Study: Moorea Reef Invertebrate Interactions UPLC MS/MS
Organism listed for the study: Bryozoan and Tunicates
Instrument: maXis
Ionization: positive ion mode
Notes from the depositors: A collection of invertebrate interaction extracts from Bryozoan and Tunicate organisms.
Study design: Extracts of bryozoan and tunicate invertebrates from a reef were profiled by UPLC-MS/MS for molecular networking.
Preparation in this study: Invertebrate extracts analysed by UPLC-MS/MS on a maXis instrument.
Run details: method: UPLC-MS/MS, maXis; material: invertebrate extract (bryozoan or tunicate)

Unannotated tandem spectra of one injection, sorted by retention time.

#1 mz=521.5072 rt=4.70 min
122.0670 58
131.0880 40
170.9698 40
277.1732 39
385.9300 43
395.4861 57
426.8387 38
433.2979 41
433.4719 39
451.5009 66
480.4662 38
498.4998 100
503.2280 63
507.5061 96

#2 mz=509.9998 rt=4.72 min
162.0087 69
209.1277 83
287.7997 70
412.2783 75
420.8355 94
433.4757 88
437.8597 72
444.8167 70
452.0020 86
453.1952 81
456.1555 100
474.2721 75
488.2773 83
508.2551 78

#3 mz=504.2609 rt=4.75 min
129.0555 4
282.1221 6
327.1408 4
393.2197 4
454.2416 4
456.1427 4
466.2014 5
469.7856 4
479.7620 4
485.2187 4
486.2461 11
490.3167 4
502.3075 5
504.2621 100

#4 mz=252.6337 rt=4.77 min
108.9972 48
135.0803 62
145.1050 52
180.0705 47
206.0672 49
211.0622 48
216.0995 51
216.9382 100
218.9402 51
223.1447 49
232.0434 48
234.9491 95
236.9418 61
249.0440 56

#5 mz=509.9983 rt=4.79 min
128.0611 86
206.0072 100
227.0682 86
318.9156 84
320.8508 89
350.8874 86
374.2123 86
402.8107 84
418.9120 80
427.2126 100
430.8793 98
448.9206 91
449.2367 93
469.3076 91

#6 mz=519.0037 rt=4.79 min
302.8656 47
339.2705 47
374.8936 51
384.1152 42
392.1677 44
404.4890 42
440.1562 42
442.4887 45
451.4930 68
480.5048 51
498.4865 100
504.2547 45
507.4870 70
507.9865 45

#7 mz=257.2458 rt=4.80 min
115.0254 57
120.8789 48
135.0827 64
161.0028 63
162.0088 49
187.0399 54
188.9886 62
192.9520 58
198.9294 79
213.9210 64
230.9328 60
234.9411 100
236.9456 87
254.9514 57

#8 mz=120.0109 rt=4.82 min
107.0715 100
108.0090 5
116.9339 32

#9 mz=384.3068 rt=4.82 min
94.9250 27
109.0616 23
151.1077 23
165.0814 24
198.9462 27
201.0784 27
219.0921 27
234.2147 27
259.1127 26
294.8371 28
313.2020 36
354.8843 28
360.2513 23
384.3079 100

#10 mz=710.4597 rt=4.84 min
353.1032 9
420.1262 10
424.5079 11
437.1917 100
438.1963 26
438.2431 13
440.2440 10
451.4993 9
468.8770 11
483.2191 10
488.0405 13
545.8665 13
623.0877 9
691.3607 9

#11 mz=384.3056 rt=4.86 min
123.0424 19
175.1271 14
185.0472 18
189.1608 15
197.0625 14
211.0592 15
229.8277 16
250.9464 16
269.0249 20
295.1976 33
318.2018 16
331.2118 42
332.2328 17
384.3052 100

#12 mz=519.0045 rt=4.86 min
143.0327 51
177.1093 56
360.9066 47
406.4832 45
407.9924 56
440.2435 48
442.4867 100
462.8791 45
480.4724 53
498.4897 58
498.9912 48
507.4928 96
508.0014 83
516.5076 45

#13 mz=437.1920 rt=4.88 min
127.8607 13
144.0120 12
207.0446 14
246.9702 14
285.0931 13
312.8775 11
313.2019 12
331.2221 18
340.3885 12
372.8434 13
418.3175 11
429.3650 16
434.3840 16
437.1932 100

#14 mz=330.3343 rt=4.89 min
106.0848 36
107.0931 26
182.9348 32
198.0045 29
210.9725 36
224.8880 29
258.9620 37
264.9171 27
270.2758 31
283.0884 26
286.3034 25
288.9209 40
295.1989 33
330.3347 100

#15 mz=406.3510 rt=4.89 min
132.0986 38
135.0039 35
135.0363 38
155.0002 38
211.9587 37
212.1296 37
292.2300 33
297.2563 38
300.1542 37
300.2885 100
301.3028 47
344.3147 88
346.9217 43
359.2500 42

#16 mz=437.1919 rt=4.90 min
103.0162 12
159.0629 10
253.1413 11
303.1298 10
313.8038 10
313.9271 13
324.9017 11
335.0706 13
336.0653 11
382.2659 10
395.2125 12
404.8252 11
412.9129 12
437.1930 100

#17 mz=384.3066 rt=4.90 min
131.0038 16
135.0041 20
161.8139 22
255.1643 15
270.9076 16
275.1735 17
289.1580 17
295.1856 18
295.2198 20
309.2401 16
319.1715 16
319.3918 16
339.8607 20
384.3082 100

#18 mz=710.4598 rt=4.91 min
115.0489 8
185.0258 12
280.1215 10
296.2544 8
388.0664 9
437.1361 8
437.1905 100
438.1935 47
439.2026 13
489.8304 9
507.2517 9
533.8188 8
572.4185 11
583.9107 8

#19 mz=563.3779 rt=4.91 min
104.8838 13
174.0970 14
274.2669 16
297.2498 18
321.9670 18
323.1351 14
340.2788 15
379.8354 14
386.4695 15
387.2675 15
396.8729 16
478.8785 15
496.1632 14
563.3767 100

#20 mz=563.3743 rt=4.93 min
188.9558 20
288.0395 16
296.2014 17
297.2532 19
305.9889 21
327.7385 15
331.2129 16
383.8112 15
384.8953 16
402.7588 16
413.2686 18
489.3287 15
507.5250 17
563.3762 100

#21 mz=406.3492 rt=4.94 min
126.0032 24
167.0267 26
190.1360 27
214.2615 28
256.2679 24
297.9292 25
300.2867 100
303.1565 26
327.9294 25
331.8961 25
341.1636 25
344.3191 46
359.2441 44
406.3520 32

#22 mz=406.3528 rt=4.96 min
104.1071 23
132.1057 44
145.0524 23
183.0130 31
226.0323 22
229.9244 22
300.2895 100
301.2903 30
311.9778 25
312.8795 21
324.2909 21
342.1893 22
345.3145 29
406.3496 41

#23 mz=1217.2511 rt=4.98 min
243.9478 8
274.9359 9
296.2549 100
297.2029 9
297.2573 40
298.2470 11
900.6077 9
944.9707 10
981.2141 14
1016.2935 9
1022.8668 9
1044.9756 9
1090.0270 10
1103.0679 9

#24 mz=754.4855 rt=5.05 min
133.1065 17
255.2054 15
263.9018 23
340.2814 100
340.3373 17
341.2839 17
361.2750 16
365.1375 16
437.1810 30
437.2076 15
568.8738 15
591.0259 20
634.7290 15
711.9535 17

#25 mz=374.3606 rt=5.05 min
118.0874 24
168.0719 23
185.1312 21
219.9408 19
252.9070 21
268.2883 21
286.2867 19
292.9310 23
311.8442 25
312.3265 100
312.3733 26
317.8863 23
337.3279 26
374.3584 37

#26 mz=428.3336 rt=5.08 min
119.0832 11
128.9923 11
134.0628 9
158.9676 10
196.0031 10
230.0963 11
232.9228 10
233.1171 10
276.8487 10
343.1687 10
363.8769 13
380.2016 11
383.2697 9
428.3333 100

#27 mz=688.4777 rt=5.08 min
133.0836 5
228.7406 6
231.9252 6
272.2579 5
274.2727 100
275.2720 13
296.2552 26
297.2553 6
323.1386 7
340.2934 8
414.8267 6
491.0195 6
516.2910 5
591.8871 7

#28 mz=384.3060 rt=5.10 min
143.9955 9
163.1450 11
175.0214 10
211.9619 9
219.9528 10
234.9581 8
236.1120 9
237.9616 10
256.8574 8
313.1172 10
319.0543 9
339.1681 9
354.3938 8
384.3083 100

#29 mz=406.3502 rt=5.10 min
132.1041 29
134.0340 24
138.0625 27
182.1289 24
187.9838 28
196.9008 29
268.1256 24
289.1377 24
296.2574 27
300.2846 100
300.3143 38
344.3148 81
345.3195 66
406.3557 42

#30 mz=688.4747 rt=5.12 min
115.0404 25
219.2100 19
226.1700 20
274.2725 100
275.2760 48
296.2596 32
315.7093 25
340.2829 23
355.1842 24
413.1878 27
423.8565 29
438.2180 19
543.1884 24
566.8171 26

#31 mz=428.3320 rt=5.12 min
119.0816 13
149.0099 13
240.2312 16
248.9154 13
289.1512 17
304.7446 13
323.1851 14
335.1580 13
341.2665 17
353.6565 14
357.1474 14
380.2020 23
392.2032 14
428.3320 100

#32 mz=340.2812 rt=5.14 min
98.9767 10
109.1093 8
133.8786 10
183.1753 12
235.2263 8
236.9071 10
240.2304 68
241.0487 9
265.8213 8
269.1066 9
280.3044 8
281.8951 9
327.1049 8
340.2807 100

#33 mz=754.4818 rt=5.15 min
135.0063 5
318.2978 4
322.9919 4
325.1223 4
340.2812 100
341.2850 17
342.2784 4
418.8793 4
437.1940 16
438.1915 12
592.7969 4
613.7292 4
619.9237 4
659.3109 4

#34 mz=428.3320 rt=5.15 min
98.9886 15
149.1337 15
234.0990 17
293.9156 16
307.8215 18
308.9253 21
318.0175 16
321.2891 17
323.8897 24
354.9104 17
381.1620 15
413.0299 17
426.3208 16
428.3301 100

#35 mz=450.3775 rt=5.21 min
163.1143 11
173.0356 12
176.1264 11
256.2581 13
334.9211 12
344.2526 12
344.3152 73
345.3196 25
346.3282 16
381.0338 12
388.3443 11
393.0905 12
434.8806 11
450.3794 100

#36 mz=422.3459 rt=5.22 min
99.9904 24
132.0999 27
173.0905 29
214.0663 32
265.2216 29
286.2688 48
307.2076 26
330.2966 84
331.2965 33
332.2148 39
341.0201 33
344.9726 29
394.3091 29
422.3487 100

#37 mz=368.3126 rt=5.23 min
118.0851 25
119.0858 25
158.9348 42
159.0150 27
169.0169 27
191.9860 35
240.2956 23
250.2159 25
250.9905 30
252.1072 29
318.8727 25
320.8826 29
352.3145 49
368.3113 100

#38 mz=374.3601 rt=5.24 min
131.0423 16
132.0963 18
186.0442 14
211.1025 14
216.8866 15
242.2434 24
268.3304 16
286.3168 14
312.3241 100
312.3568 19
313.2153 14
313.3361 23
331.2148 14
374.3617 28

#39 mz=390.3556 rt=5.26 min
132.1004 36
134.0995 17
144.0192 17
145.1025 17
243.9103 16
260.0609 18
284.2940 34
285.2946 17
298.3089 22
310.9384 22
328.3195 100
329.3210 36
388.2383 16
390.3602 62

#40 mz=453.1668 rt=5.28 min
142.9356 47
167.0394 41
189.1251 39
225.8915 54
256.2676 50
295.9272 53
300.2894 100
364.9282 46
375.1165 55
388.3406 57
389.3566 43
404.8566 49
419.1721 49
451.3780 70

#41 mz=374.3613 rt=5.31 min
143.0041 12
150.1140 14
203.9424 13
264.8749 15
269.2727 13
272.8847 14
284.2909 14
312.3228 100
313.3212 25
314.3391 14
336.3152 13
354.3326 24
355.3373 19
374.3592 71

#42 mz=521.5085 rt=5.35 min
102.0593 63
386.4687 50
397.0306 51
402.3670 59
404.4723 62
408.4220 53
439.2628 52
442.9807 58
451.4946 77
453.4911 56
498.5006 70
498.5753 56
501.0921 53
507.4979 100

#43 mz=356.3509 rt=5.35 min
106.0861 70
152.9565 28
153.8384 30
184.1768 30
209.0440 45
222.9357 36
240.2677 32
252.1102 35
271.9097 38
290.9391 29
338.3440 46
342.9581 30
354.3401 50
356.3513 100

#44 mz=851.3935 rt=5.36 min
135.0085 8
135.0477 11
234.9729 12
437.1925 100
438.2009 42
441.3747 9
443.2696 11
554.7864 9
567.8013 12
598.8162 8
626.7558 9
710.2137 8
717.0093 13
808.0060 9

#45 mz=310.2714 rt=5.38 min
135.0085 42
135.1125 40
141.9216 42
147.1268 51
198.9375 51
215.0946 43
230.9355 63
231.1411 44
234.9409 62
258.9395 53
269.1031 43
275.9159 44
294.9100 100
294.9562 51

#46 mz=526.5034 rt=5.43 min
231.0112 15
324.2942 16
326.6732 16
346.4258 17
352.9009 15
385.2723 17
386.2775 16
399.6788 17
404.4966 18
437.1917 100
438.1954 17
442.4957 20
451.4734 15
474.8387 15

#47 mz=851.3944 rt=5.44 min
161.1060 7
168.0691 7
225.2342 8
334.4149 9
437.1936 100
437.2404 13
438.1978 48
441.5210 8
466.9099 8
580.8041 6
627.4183 6
727.6524 6
743.6636 6
747.6555 6

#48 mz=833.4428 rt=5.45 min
147.1195 20
323.1845 18
392.2025 22
419.2371 18
420.2313 18
420.3518 35
421.2962 22
422.3593 35
422.3918 17
437.1896 100
438.1917 19
455.2082 17
506.1628 18
780.2480 22

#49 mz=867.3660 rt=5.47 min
332.3922 8
449.3836 9
452.1157 10
453.1678 100
453.2117 10
454.1746 32
455.1715 13
474.3964 9
522.8187 8
589.7445 9
668.8435 9
673.8837 11
745.0964 9
804.0615 9

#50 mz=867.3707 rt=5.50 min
294.9495 32
382.0749 22
438.2092 20
445.2781 26
453.1609 100
454.1729 31
455.1661 25
456.1681 26
600.2826 21
670.7793 33
710.6596 22
714.2112 25
724.8657 25
735.6637 28

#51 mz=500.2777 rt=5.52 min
106.0787 40
186.0117 36
197.1127 35
199.1425 34
209.1133 36
256.2631 61
263.0493 36
295.0828 61
329.0935 33
348.9441 33
359.2702 100
360.2624 38
361.0971 44
404.2767 33

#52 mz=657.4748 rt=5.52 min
159.1280 49
185.1257 52
211.1446 75
234.1719 56
258.1497 60
291.1193 51
309.3168 49
367.2536 49
381.9350 55
395.2812 54
437.1932 100
561.3604 48
578.3100 59
585.2519 48

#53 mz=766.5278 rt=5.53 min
164.0097 22
169.1307 18
184.0695 53
352.3225 15
437.1940 100
437.2392 24
438.1979 25
439.1924 19
440.2101 15
460.2469 17
580.7903 21
609.7542 15
652.5611 22
699.9581 19

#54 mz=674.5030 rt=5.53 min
117.0974 25
135.0040 37
233.1747 25
244.9179 28
258.2742 100
259.2749 36
266.0255 24
411.0273 24
413.2198 23
437.1975 24
504.2544 23
506.5124 27
517.8329 23
548.1592 23

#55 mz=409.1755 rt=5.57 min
135.0363 38
151.0146 43
174.1020 36
228.0130 35
229.1527 40
253.8725 42
260.9149 35
318.2941 36
327.8894 36
337.8539 44
360.2524 42
405.2010 36
407.3538 44
409.1778 100

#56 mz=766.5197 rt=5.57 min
127.0703 9
135.0063 8
184.0706 58
278.1805 11
300.1025 11
323.1418 8
350.2121 9
352.3108 10
437.1906 100
438.2008 25
598.9092 9
624.7512 10
722.2441 9
730.0264 9

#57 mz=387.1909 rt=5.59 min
114.0929 11
116.9833 9
136.1201 9
146.1182 28
148.0571 11
175.0156 44
280.9774 11
284.2920 45
328.3212 100
330.2094 11
358.2529 10
358.9912 10
364.9017 15
372.3497 9

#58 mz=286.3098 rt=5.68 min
107.0828 100
124.9893 45
134.0466 40
149.0948 35
174.0863 38
174.1841 41
181.0539 42
201.9959 36
226.9212 39
230.2473 46
235.9498 40
245.9430 42
278.9407 42
286.3057 62

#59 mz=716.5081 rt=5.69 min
150.8656 13
184.0718 12
203.0035 14
302.3055 54
303.3078 32
324.2907 12
368.3130 100
369.3158 51
437.1894 17
437.1989 17
438.2385 12
548.1080 13
602.2238 15
606.3210 15

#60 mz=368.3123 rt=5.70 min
107.0849 4
109.1052 4
116.0537 4
140.1478 4
186.9243 4
217.1533 4
260.9748 4
268.2626 21
314.6745 4
323.0956 4
338.3112 3
342.2480 4
362.0655 3
368.3123 100

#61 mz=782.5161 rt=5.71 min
184.0713 7
186.0741 3
206.0614 4
316.0131 4
318.3013 4
334.3717 5
368.3121 100
369.1391 4
369.3176 16
437.1902 15
439.1998 6
546.7772 3
605.4252 4
654.4833 3

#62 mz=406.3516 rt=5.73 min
114.0929 33
134.0374 40
169.0635 29
210.1298 47
217.0888 27
226.9901 26
256.2680 33
270.2757 100
271.2834 36
301.8140 26
314.3122 36
315.3244 29
358.3320 29
406.3519 50

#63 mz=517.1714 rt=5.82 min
91.9298 3
184.0724 24
240.9620 3
242.1305 4
258.9587 4
262.2304 3
267.0125 4
360.8249 3
369.1867 3
402.8181 3
439.2419 5
458.2366 4
511.1871 4
517.1711 100

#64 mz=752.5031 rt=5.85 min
148.1201 6
184.0716 22
337.1033 7
338.3009 8
341.8360 6
425.6557 5
437.1918 100
438.1988 34
439.2006 8
439.2509 6
501.1372 5
573.6846 5
648.5027 7
749.3596 5

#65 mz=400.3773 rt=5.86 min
102.0920 6
126.0276 7
210.0490 6
295.2810 6
336.3236 25
337.3268 10
338.3396 81
339.3438 15
340.3441 7
373.8542 6
378.3944 6
382.3668 15
398.3593 22
400.3771 100

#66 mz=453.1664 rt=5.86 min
97.0637 16
130.9969 17
135.1149 36
153.1338 20
219.2058 19
235.9803 16
266.1585 15
311.2577 100
319.1215 17
321.8846 16
348.1754 15
359.8925 18
422.2361 19
440.8446 17

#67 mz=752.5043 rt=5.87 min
98.9846 18
129.0532 15
168.0770 14
184.0744 73
185.0731 17
320.1883 14
321.6598 14
437.1935 100
438.1934 33
468.8076 16
485.1574 15
563.5303 15
585.0690 14
644.7852 14

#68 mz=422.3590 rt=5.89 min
167.0112 13
173.2214 10
175.1165 11
182.9725 10
184.0853 15
254.8718 12
257.1440 11
301.1371 13
305.1403 15
353.1776 11
357.3544 11
420.3378 18
420.3848 17
422.3559 100

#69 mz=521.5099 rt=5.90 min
104.1085 40
161.0229 23
184.0738 100
233.7977 34
322.8881 29
350.6925 29
386.4755 28
439.2491 29
440.2515 30
450.1390 23
480.5029 24
481.2293 53
503.6739 27
518.3079 23

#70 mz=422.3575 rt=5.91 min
199.0639 18
214.2002 17
216.2018 17
218.9242 17
259.0581 19
281.0441 16
283.0985 18
310.3111 19
313.2787 19
335.1577 22
342.0088 19
419.3800 22
420.3320 31
422.3620 100

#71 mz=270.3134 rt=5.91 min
105.0692 87
107.0849 47
112.9866 50
118.9222 48
135.0770 51
138.9612 55
158.1883 100
178.9431 56
193.1066 47
202.9497 51
212.0862 50
227.0141 56
234.9532 63
270.3117 80

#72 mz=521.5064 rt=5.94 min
150.0482 19
164.0107 22
166.0896 21
184.0711 100
273.2660 19
335.9918 23
338.3109 18
426.9859 23
431.9569 21
463.3496 19
480.4023 21
481.2382 18
484.8679 18
519.3298 27

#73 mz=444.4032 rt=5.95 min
132.0995 16
147.0303 16
156.0766 15
162.9441 18
167.0984 16
254.1926 17
302.0972 17
331.0807 18
338.3438 43
380.3459 34
381.3441 17
382.3658 100
383.3725 23
444.4029 62

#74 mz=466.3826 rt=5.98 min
125.0004 23
143.0827 29
149.0948 26
203.0006 23
279.0869 41
315.0061 24
332.9692 34
351.0339 29
351.0576 44
353.0355 26
405.1890 29
408.1115 35
419.1194 25
466.3855 100

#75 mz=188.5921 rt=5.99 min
73.0512 28
89.9403 20
101.9349 25
129.0645 29
133.9867 26
134.9508 20
145.0259 23
152.9517 27
155.0745 24
156.0815 20
158.9724 21
165.0859 100
168.0744 35
178.9617 21

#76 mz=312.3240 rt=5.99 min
81.8899 44
135.0825 47
190.0234 50
196.9620 50
200.0051 54
202.0354 46
202.2108 44
204.9436 68
243.0073 49
258.9044 51
259.2437 49
278.0710 46
294.3214 50
295.9205 100

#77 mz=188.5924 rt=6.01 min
126.9537 36
129.0620 38
130.0062 36
150.0703 43
156.0807 38
156.2010 39
157.0698 43
158.9850 44
161.1415 39
164.0378 48
165.0837 100
177.0908 54
184.9796 39
185.0283 39

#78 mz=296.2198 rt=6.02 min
107.0505 100
118.0009 36
123.0512 31
135.0779 30
136.9312 39
147.1172 36
193.0403 34
198.9376 35
229.0896 34
233.0077 39
233.0927 32
258.9716 33
259.0037 32
268.9825 36

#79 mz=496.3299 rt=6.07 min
95.0877 14
104.1069 15
161.0277 14
184.0730 100
185.0822 22
186.0928 19
236.1603 19
240.1043 15
280.0742 17
312.2688 18
382.8291 16
385.0623 15
437.1979 16
494.3802 17

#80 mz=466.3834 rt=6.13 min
223.9733 20
251.2358 22
259.1667 24
325.2732 39
335.8568 21
352.3177 29
367.8672 21
377.8835 22
401.3662 23
419.1768 21
431.1593 22
446.1932 23
464.3663 88
466.3866 100

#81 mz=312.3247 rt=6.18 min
97.0821 44
107.0497 41
156.1735 65
162.9338 38
174.1810 42
174.1990 47
184.2038 88
188.9171 42
202.2177 100
214.0456 42
220.9385 41
294.9163 66
295.9132 38
299.9333 49

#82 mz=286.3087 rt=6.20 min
102.9191 49
112.9886 49
118.9251 45
130.9990 90
156.0965 49
171.1151 55
185.0118 45
192.0244 57
192.9489 46
194.0334 46
216.9508 61
216.9830 49
268.2995 92
286.3112 100

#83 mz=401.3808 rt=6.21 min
102.0910 7
233.2655 4
296.1768 4
311.0083 4
312.3292 5
333.8804 4
337.3310 6
338.3399 100
339.3430 24
340.3423 5
341.1725 6
382.3657 9
398.4030 5
401.3846 22

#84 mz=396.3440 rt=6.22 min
104.1150 2
106.1339 2
145.1024 2
150.1105 2
165.0351 2
183.0772 2
198.9654 2
293.1110 2
296.2918 4
305.2928 2
336.3258 2
338.3396 14
340.8911 2
396.3434 100

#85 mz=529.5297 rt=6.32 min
119.0857 5
131.9271 5
146.8132 6
200.2074 6
228.2306 10
256.2620 100
257.2658 20
259.2651 5
288.0052 5
297.1635 6
341.1886 6
437.2059 6
456.9028 6
479.3607 7

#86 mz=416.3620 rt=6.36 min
156.0344 9
162.1145 9
166.1086 14
256.2628 97
257.2672 36
281.8279 9
293.3051 10
324.3254 100
325.3320 11
356.3487 19
368.3520 38
369.3515 20
377.8023 10
398.3618 13

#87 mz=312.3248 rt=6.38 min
98.9884 23
109.1009 21
131.0013 24
167.1499 20
177.9360 21
178.9190 23
183.0799 24
213.0314 25
276.8979 22
278.9637 24
294.3164 32
294.9151 59
295.9223 27
312.3262 100

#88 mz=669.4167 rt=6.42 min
82.0896 34
162.9743 24
179.0599 22
260.9434 23
274.9880 26
324.2542 22
348.9992 23
363.1782 26
396.3054 26
409.2984 21
478.8467 28
525.1856 26
591.5905 27
669.4217 100

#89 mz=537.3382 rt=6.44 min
113.0985 17
145.0975 18
155.0098 16
219.1761 16
240.9246 14
273.1868 16
278.9202 16
281.1502 15
293.1550 15
365.3344 17
405.1803 15
447.2059 24
464.3527 15
537.3406 100

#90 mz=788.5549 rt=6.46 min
87.0069 42
142.1230 49
168.0768 37
184.0635 41
460.2804 37
605.5613 43
611.7441 50
614.2851 38
652.7330 46
656.6516 40
685.9360 39
729.4828 100
730.4865 40
788.5582 66

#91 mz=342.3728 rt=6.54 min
115.0358 46
119.0791 43
134.9483 47
175.1963 49
203.0920 55
208.9289 45
212.2376 50
231.1348 50
231.8884 43
235.1642 62
256.0604 57
259.0609 49
280.9570 40
342.3725 100
